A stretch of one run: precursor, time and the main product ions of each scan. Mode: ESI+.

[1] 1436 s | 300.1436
82.9420 5
111.0015 21
145.9654 8
168.1657 6
170.0252 8
196.0917 6
206.1350 5
214.1043 8
223.9730 7
226.7950 8
231.2184 16
238.1469 13
240.1280 13
264.2928 18
282.2748 89
283.2858 100

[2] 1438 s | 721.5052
109.1019 48
123.0419 81
137.0583 47
197.0777 80
211.0962 42
237.1087 58
255.1188 78
345.8794 44
357.1454 86
371.1663 100
372.1656 75
457.0669 43
495.2674 47
501.0234 44
605.3787 63
626.8943 44
661.4294 64
667.4827 63

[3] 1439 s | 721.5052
387.1786 4
531.2142 3
591.2635 5
633.2383 7
635.2619 3
636.4500 15
647.5736 6
660.8757 8
661.6155 26
663.5009 4
674.5956 3
675.5241 3
685.5674 17
686.7639 7
702.9202 17
703.7068 26
704.5783 14
721.4993 100

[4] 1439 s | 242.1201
124.9822 6
130.0455 6
137.9336 6
141.9644 8
159.0650 7
169.0776 20
174.0376 8
182.1129 87
184.1735 14
194.0099 12
196.0747 16
199.9269 40
206.1411 13
210.0087 6
213.9405 8
223.2023 17
224.0625 100
225.1066 33

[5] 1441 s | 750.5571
607.3817 10
646.3260 12
650.6077 10
663.5789 26
664.6793 10
665.3270 31
687.5096 15
689.3807 18
690.7224 21
691.6014 13
692.3981 33
704.5471 12
709.3380 13
715.4598 52
723.6884 11
731.6560 20
732.6119 100
733.5905 29

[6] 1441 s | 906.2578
147.0655 15
149.0448 43
207.0325 13
221.0843 72
225.0428 34
239.0951 22
266.9989 17
281.0511 53
285.0096 26
299.0616 36
341.0175 83
344.9771 8
355.0698 100
359.0285 61
400.9843 20
415.0367 23
418.9944 6
429.0884 33

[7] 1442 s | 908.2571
147.0655 27
149.0448 78
221.0845 100
225.0427 66
239.0956 28
281.0510 66
283.0483 24
285.0099 31
299.0613 45
341.0173 77
342.0188 31
343.0154 43
355.0702 90
356.0696 49
357.0677 47
359.0287 64
360.0283 24
361.0260 33

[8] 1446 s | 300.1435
114.1041 10
133.0175 6
149.1675 8
179.9948 4
184.0091 15
196.1926 20
203.9620 17
238.2481 6
240.1610 5
242.1463 7
256.0892 6
258.1962 13
273.2007 8
282.2614 60
283.1872 100

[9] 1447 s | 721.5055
95.0841 30
123.0409 52
161.0771 27
178.8065 27
181.0820 33
195.1001 41
197.0786 46
207.9106 25
357.1475 31
371.1621 100
402.9033 32
404.3481 30
479.5796 30
549.3120 36
599.7166 26
605.3684 44
661.4365 42
667.4778 67

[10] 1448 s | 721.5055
547.3533 17
591.4183 32
595.3135 19
605.4506 18
636.2319 68
643.5483 17
647.3181 42
660.6753 19
661.4728 94
663.5491 45
665.4199 20
675.5886 27
679.5212 18
685.4620 44
686.6279 31
702.7303 75
703.5999 100
704.5414 77

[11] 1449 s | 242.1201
97.0455 4
121.1236 7
138.1540 5
154.1822 5
169.0562 14
181.0626 6
182.0076 100
183.0523 12
184.1681 6
185.2251 9
196.2161 13
199.8400 20
201.0777 5
206.1783 10
224.1507 53
225.1130 21

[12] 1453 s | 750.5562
592.2255 13
620.3920 13
636.3861 12
663.3369 49
665.4688 31
669.4519 23
687.1050 30
687.7855 17
690.3200 56
692.4553 46
704.1964 23
706.3575 13
715.6025 58
718.0707 17
723.5397 19
731.9578 62
732.6351 100
733.5507 54

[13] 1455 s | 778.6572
731.5028 6
743.5544 100
760.7574 13
761.6063 20

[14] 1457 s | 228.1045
100.1388 12
109.0155 15
110.1285 8
111.0748 9
140.0555 13
163.2061 9
168.0767 56
169.0727 25
169.9341 58
175.0455 30
184.1420 8
186.1184 27
187.0500 44
192.1443 49
193.1489 22
200.1953 11
210.0662 100
211.1103 66

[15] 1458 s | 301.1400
125.0908 6
164.1470 6
170.9979 16
173.0206 8
178.9829 7
181.0646 10
197.2189 7
219.0100 8
238.1246 6
240.2261 100
241.2881 18
245.1342 31
259.2259 19
266.7081 8
273.2816 20
282.7125 29
284.1186 12
284.9760 7

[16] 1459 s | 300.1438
114.0966 25
123.0223 5
130.0862 7
152.1245 10
154.9974 5
168.1097 6
194.1965 7
224.0239 7
241.0567 22
254.2951 10
258.0555 13
258.9394 6
264.1458 26
265.1443 18
282.3323 100
283.1974 49
300.1433 57

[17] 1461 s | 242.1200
95.1035 4
128.1179 9
142.0290 8
158.1927 6
182.1006 90
183.0274 24
195.9324 6
198.2233 8
199.1848 5
200.0392 24
210.1884 7
223.1721 10
224.1076 100

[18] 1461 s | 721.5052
95.0851 46
123.0418 86
143.0443 40
160.0056 36
195.1005 56
267.1173 54
295.6757 39
357.1485 77
358.1512 52
371.1659 100
372.1668 49
385.1813 56
477.7965 37
549.3165 41
605.3928 42
661.4437 48
667.4813 63
675.3792 51

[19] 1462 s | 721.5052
371.0458 13
489.1929 11
591.3447 15
595.3206 12
633.3550 12
636.2368 42
657.7192 13
659.2216 10
661.2537 88
662.3199 15
663.3588 21
675.5176 10
684.7510 12
685.4981 28
686.5915 12
702.4368 38
703.6030 100
704.4883 43

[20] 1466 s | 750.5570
458.3708 3
461.4193 4
662.2078 3
663.3237 4
665.2196 9
674.6245 4
687.6254 7
690.5875 16
691.3877 7
692.5065 12
693.4122 4
704.8185 3
714.7280 4
715.6653 14
731.9657 18
732.7096 18
733.6192 13
750.5659 100

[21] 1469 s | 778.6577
731.4399 8
742.6750 8
743.5485 100
760.6382 13
761.5483 21

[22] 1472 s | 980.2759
147.0655 25
149.0448 71
207.0322 19
221.0842 89
225.0428 56
239.0949 29
266.9987 17
281.0510 100
285.0096 32
299.0615 73
326.9649 14
341.0174 96
344.9759 15
355.0699 84
359.0285 68
400.9842 22
415.0362 47
429.0881 18

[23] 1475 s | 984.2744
147.0654 34
149.0446 95
221.0843 100
223.0801 33
225.0425 81
226.0424 40
227.0385 37
281.0505 85
282.0500 43
283.0479 55
299.0612 65
341.0174 57
355.0688 42
357.0659 47
359.0270 42
360.0259 42
731.4933 36
938.6902 52

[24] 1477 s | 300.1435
114.1074 18
137.1306 21
168.2184 31
181.1909 12
203.1006 9
209.0797 15
211.7716 6
240.1952 65
241.0426 29
254.2637 13
255.2122 6
258.0644 10
268.2365 10
269.1599 16
272.1858 24
273.1730 26
282.1935 100
283.1349 12

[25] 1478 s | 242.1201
122.0721 5
123.0603 5
138.1181 6
142.0908 9
154.1214 6
166.0776 6
168.1208 8
169.0770 15
177.1060 5
181.9035 100
182.8556 24
184.1246 8
196.2418 17
198.9332 5
200.0710 25
206.1785 7
224.1635 51
225.1050 22

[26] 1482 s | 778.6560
731.6177 5
743.5352 100
760.8539 12
761.6393 18

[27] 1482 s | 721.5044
123.0415 71
181.0825 42
195.0981 30
197.0772 44
209.8598 24
251.1228 28
255.1214 33
269.1346 25
325.1600 28
357.1467 36
358.1499 29
371.1624 100
372.1673 40
390.9906 24
549.3136 28
595.3258 30
661.4379 41
667.4802 43

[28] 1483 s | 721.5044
387.1372 18
401.2751 13
531.3329 13
575.3263 15
591.4556 19
594.3453 28
595.3574 34
636.3872 32
645.5403 19
647.4180 21
661.2997 97
662.5499 15
663.4653 27
685.4728 38
686.5690 20
702.7321 35
703.5710 100
704.5370 58

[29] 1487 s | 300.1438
81.0003 14
101.0047 5
111.1262 5
121.0339 6
149.1094 9
168.0996 20
180.0598 8
187.0132 8
210.2333 9
224.2397 4
232.0290 14
240.0793 48
241.2587 32
252.1228 4
258.1633 38
259.0174 27
282.2551 45
283.2334 100

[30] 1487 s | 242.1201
98.1094 6
121.0617 7
169.0728 21
182.0064 100
183.1084 15
184.2322 9
196.0170 11
199.1248 9
200.1375 18
207.0264 7
215.1193 6
223.2146 13
224.1097 71
225.2303 26

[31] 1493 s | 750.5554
417.2463 15
620.3377 13
653.5266 11
663.2772 38
665.0412 29
687.5040 21
689.3831 11
690.4332 33
691.3413 11
692.3488 66
696.4143 13
704.4409 11
714.4556 23
715.5089 80
727.9114 13
731.5105 18
732.5363 100
733.5620 89

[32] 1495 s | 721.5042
459.2505 11
477.1187 15
580.3209 13
591.2961 23
595.3857 39
633.2794 15
636.2485 48
647.3654 31
661.3570 100
662.4282 12
663.4096 27
675.4490 21
685.5729 22
686.6281 12
694.4831 11
702.5376 45
703.5386 97
704.5120 57

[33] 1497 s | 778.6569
731.5430 5
743.5185 100
760.5569 10
761.5147 20

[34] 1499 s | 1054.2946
147.0655 19
149.0447 66
207.0320 17
221.0842 87
225.0427 51
239.0948 26
266.9985 18
281.0509 89
285.0097 34
299.0613 60
326.9652 14
341.0175 60
344.9759 16
355.0696 100
359.0284 44
400.9842 21
415.0365 40
429.0897 15

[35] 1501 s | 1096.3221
826.7498 10
965.8892 10
977.8620 13
981.8289 9
1007.8508 30
1011.5522 10
1033.9932 18
1035.7161 55
1036.7102 21
1038.0050 17
1049.8975 10
1060.7793 10
1065.7151 9
1075.8328 24
1076.5925 8
1077.8195 100
1078.8794 81
1079.7345 16

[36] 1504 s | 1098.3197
725.7482 8
726.7759 10
763.8527 7
767.9127 11
865.5632 8
967.6024 11
982.0974 10
982.8630 9
997.8730 10
1036.0060 9
1037.9528 58
1038.9521 12
1040.0480 8
1052.1804 14
1074.8256 18
1077.8042 16
1079.9076 100
1080.8385 78

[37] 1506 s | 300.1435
123.0119 13
133.0836 20
139.9233 10
164.1630 17
167.0110 10
180.9564 8
181.9375 8
194.9006 8
208.0858 9
240.0449 30
241.0141 11
241.9752 7
245.0515 13
254.1667 11
257.3060 11
265.2846 16
282.1776 100
283.0962 65

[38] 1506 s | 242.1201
98.0589 8
137.1548 13
143.0853 5
156.1356 5
169.0931 12
182.0234 100
183.1101 10
184.1076 10
196.1957 9
200.0130 17
206.0009 12
207.1271 6
213.2377 4
223.1137 4
224.1581 63
225.1340 43

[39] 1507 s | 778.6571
731.5211 6
743.5126 100
760.7874 10
761.5748 17

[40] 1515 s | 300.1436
123.1324 9
123.9654 19
142.0941 11
210.2319 11
226.2452 19
230.2186 10
232.1720 9
240.1104 38
241.2407 8
242.0553 9
245.0633 8
259.2131 20
264.2498 16
265.1886 17
272.2838 36
281.1323 26
282.1776 100
283.2511 89

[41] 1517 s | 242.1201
122.0056 5
137.9609 5
164.1566 5
168.0495 6
169.1060 26
181.9960 100
182.9584 13
184.0165 10
196.1573 7
200.0128 24
205.1292 5
206.1482 6
223.1078 8
224.0486 77
225.1735 23

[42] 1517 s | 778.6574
148.8440 8
200.9961 10
205.8019 8
209.0100 12
219.9539 9
221.0480 65
225.0049 11
237.0426 100
239.0580 65
243.0184 13
253.0380 53
255.0534 19
262.3085 9
265.1673 9
271.0491 15
273.3243 9
559.2686 9
607.7912 9

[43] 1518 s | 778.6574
731.4525 6
743.5009 100
760.5369 9
761.4998 19

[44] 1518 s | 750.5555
121.1129 83
147.8601 71
187.9721 72
209.9513 85
225.8619 86
352.9030 74
440.7961 77
497.2045 100
542.4508 85
669.4847 88

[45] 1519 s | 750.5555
479.2559 11
519.4438 13
543.4286 12
619.4413 11
620.4003 13
663.5027 32
665.3842 32
690.4083 40
691.6601 35
692.4755 26
706.3928 13
708.8577 11
715.4893 75
723.6009 15
731.7469 45
732.5291 100
733.6008 65
742.0571 11

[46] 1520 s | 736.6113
700.8290 14
701.5095 100
718.6781 28
719.4928 57
720.4886 5
721.5836 4

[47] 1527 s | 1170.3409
501.3953 9
712.4932 9
917.4207 17
925.5252 10
981.7623 13
982.8008 17
995.7652 10
1023.8901 12
1038.0251 16
1040.2225 10
1079.7395 15
1082.7244 9
1085.7057 9
1109.5984 34
1110.3014 32
1123.6229 13
1151.7906 91
1152.6772 100

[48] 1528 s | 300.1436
81.0681 10
87.0029 6
90.0247 14
152.1664 7
156.1307 20
181.1437 11
183.2214 8
210.1086 10
211.2272 11
237.2076 7
240.1663 5
245.2952 18
254.1754 17
259.2022 16
270.3303 4
282.2585 70
283.2622 100
300.1430 75

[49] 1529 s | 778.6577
94.8793 11
221.0478 66
225.0063 18
227.0232 13
237.0426 100
239.0582 51
253.0379 44
255.0533 16
271.0483 18
398.9086 11
406.1714 10
453.8445 10
479.2450 10
533.1504 12
615.1730 10
645.0983 11
706.7405 10
754.1819 10

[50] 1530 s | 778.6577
731.4046 6
743.4728 100
760.4826 9
761.4621 20

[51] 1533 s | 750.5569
93.9179 71
259.8003 86
261.2173 100
297.2237 94
421.4922 80
436.2010 97
617.5275 98
669.8829 90
741.9010 80

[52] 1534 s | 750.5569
479.4623 10
493.4498 4
507.3437 9
519.3572 5
604.5189 4
620.5161 6
629.4193 3
663.4789 6
665.4096 7
690.4662 12
692.2267 14
706.7361 4
714.7231 9
715.5370 21
732.4996 45
733.5652 22
741.2502 4
750.5490 100

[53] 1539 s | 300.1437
105.8821 5
151.0137 4
168.0351 11
181.1700 7
186.1025 6
198.1084 8
212.2265 7
215.0296 17
240.2939 15
241.0277 18
241.9714 5
243.2095 4
254.2669 15
263.9398 6
265.0053 7
282.0213 88
283.1252 100

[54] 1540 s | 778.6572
123.0411 8
148.1568 7
171.1190 9
171.9659 7
209.0112 24
221.0483 83
225.0064 11
227.0215 11
232.9406 8
237.0429 100
239.0588 51
253.0375 55
255.0540 17
271.0473 21
354.3904 7
387.7726 8
582.1882 8
625.4039 9

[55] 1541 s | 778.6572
731.4684 6
743.5000 100
760.5375 10
761.5132 20

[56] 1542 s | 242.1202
97.0981 6
109.0429 6
123.0508 5
136.0798 8
148.0444 6
169.1800 7
182.0675 100
183.1723 12
184.1899 10
185.1402 8
185.9824 6
196.1468 17
199.2368 13
200.1010 11
206.2245 13
223.1236 9
224.1777 71
225.1491 32

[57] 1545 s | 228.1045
114.0491 10
134.1092 7
140.0583 26
146.0788 6
163.9648 17
165.0089 11
168.0567 40
169.0512 34
170.0833 46
182.2042 28
184.1657 16
187.0212 67
187.8666 11
192.1051 42
193.1999 25
205.2557 5
210.1161 100
211.2091 95

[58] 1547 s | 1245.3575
523.5962 4
989.5358 5
1039.7096 5
1056.0769 6
1142.2675 4
1182.7220 4
1185.1260 5
1207.8240 4
1226.9655 100
1227.9425 33

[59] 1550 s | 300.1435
106.0389 23
124.0447 22
155.9960 41
165.0708 36
168.1151 29
187.1443 22
199.1779 42
203.9401 25
210.9765 52
212.0800 27
227.1614 28
237.0729 42
240.0417 58
241.2500 72
254.1101 31
255.2479 23
264.1288 33
283.1237 100

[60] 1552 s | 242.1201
98.0312 7
108.1017 4
151.0046 4
152.9958 4
166.0719 5
168.1505 5
169.0899 9
181.9581 100
183.0133 18
184.1722 9
185.1078 7
196.1866 19
200.0583 16
206.2137 12
207.2246 8
214.0903 9
224.1109 91
225.1136 22

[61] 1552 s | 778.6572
109.1001 9
209.0121 26
221.0482 63
225.0066 16
227.0213 14
237.0430 100
239.0579 61
253.0381 55
255.0546 17
271.0476 21
310.2717 8
346.1052 7
358.1496 8
521.9590 7
537.9691 7
565.5589 8
573.4859 7
584.6084 7

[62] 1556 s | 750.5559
104.0355 64
104.9076 72
120.8818 74
123.0403 100
151.1571 73
200.1197 84
227.1945 70
233.1360 76
236.7718 90
264.7494 81
715.2746 80

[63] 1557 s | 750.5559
479.2974 5
493.3752 6
507.3917 9
620.3218 4
648.3447 6
662.6223 5
663.3920 7
665.3181 11
687.8774 9
690.4723 6
691.4261 6
692.5110 14
714.5002 8
715.5674 27
731.7232 10
732.5566 33
733.5256 31
750.5617 100

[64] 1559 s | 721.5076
181.0838 4
343.0553 38
371.1646 5
375.1512 4
469.1959 89
595.3365 100

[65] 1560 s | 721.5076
469.1138 16
595.2697 100
596.2494 8
661.5880 9
702.6110 5
703.5806 13
704.5432 6

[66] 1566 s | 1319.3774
829.5085 9
834.6880 10
946.4385 10
953.1894 12
960.3719 10
1049.7828 11
1147.0411 11
1185.8014 23
1188.0781 10
1196.2943 17
1220.2223 13
1257.5153 12
1259.3335 41
1265.2069 10
1275.2573 13
1284.3456 15
1301.0454 100
1302.0090 52

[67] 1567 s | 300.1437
111.0736 16
153.0090 59
183.9775 26
185.9985 14
195.0869 6
203.2415 6
212.0857 10
222.9866 29
224.2511 12
237.0354 16
240.0479 45
241.2022 10
245.1612 7
256.1198 9
257.2963 21
265.2486 7
282.1198 100
283.1255 86

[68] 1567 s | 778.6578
122.8478 7
209.0118 26
211.0250 8
221.0481 85
225.0060 15
227.0221 18
237.0429 100
239.0584 70
243.0161 8
253.0379 57
255.0543 26
271.0480 21
292.8872 6
299.0416 6
305.3136 7
491.3521 7
507.4390 10
550.5271 6

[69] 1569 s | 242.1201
98.1098 19
151.1605 5
166.0469 6
168.1000 6
169.0991 10
178.0626 6
181.9950 100
183.1359 15
184.2321 5
185.1699 4
196.0895 5
200.1644 17
207.2062 4
214.0464 6
223.1635 7
224.1486 74
225.1343 23

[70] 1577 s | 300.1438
110.9942 14
168.0777 19
176.1093 4
185.1737 5
202.2010 5
203.2310 7
205.1758 16
226.0980 20
240.2267 24
241.1836 4
243.1940 13
245.0161 12
254.8991 6
258.0103 5
264.2164 39
281.2113 6
282.3442 33
283.1976 100

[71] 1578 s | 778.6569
507.3967 5
731.4394 6
742.6983 9
743.5391 100
760.6147 12
761.5427 22

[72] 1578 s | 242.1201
157.1537 5
169.0958 14
181.9453 100
182.9283 11
183.8361 7
196.1288 9
197.0737 5
199.8702 17
206.1906 8
207.1084 6
214.1660 7
223.1971 6
224.0602 62
225.1753 13

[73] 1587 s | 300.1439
93.1021 9
97.9908 6
120.9926 11
125.0973 6
164.1624 9
196.0137 10
197.1006 8
208.9720 17
211.1487 6
222.2482 20
239.9510 51
241.0930 7
245.0150 6
254.2727 36
264.1745 17
272.1566 15
282.1609 48
283.1308 100

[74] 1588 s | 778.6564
731.5091 6
743.5170 100
760.7675 12
761.5797 18

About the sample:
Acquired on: LTQ Velos ETD
This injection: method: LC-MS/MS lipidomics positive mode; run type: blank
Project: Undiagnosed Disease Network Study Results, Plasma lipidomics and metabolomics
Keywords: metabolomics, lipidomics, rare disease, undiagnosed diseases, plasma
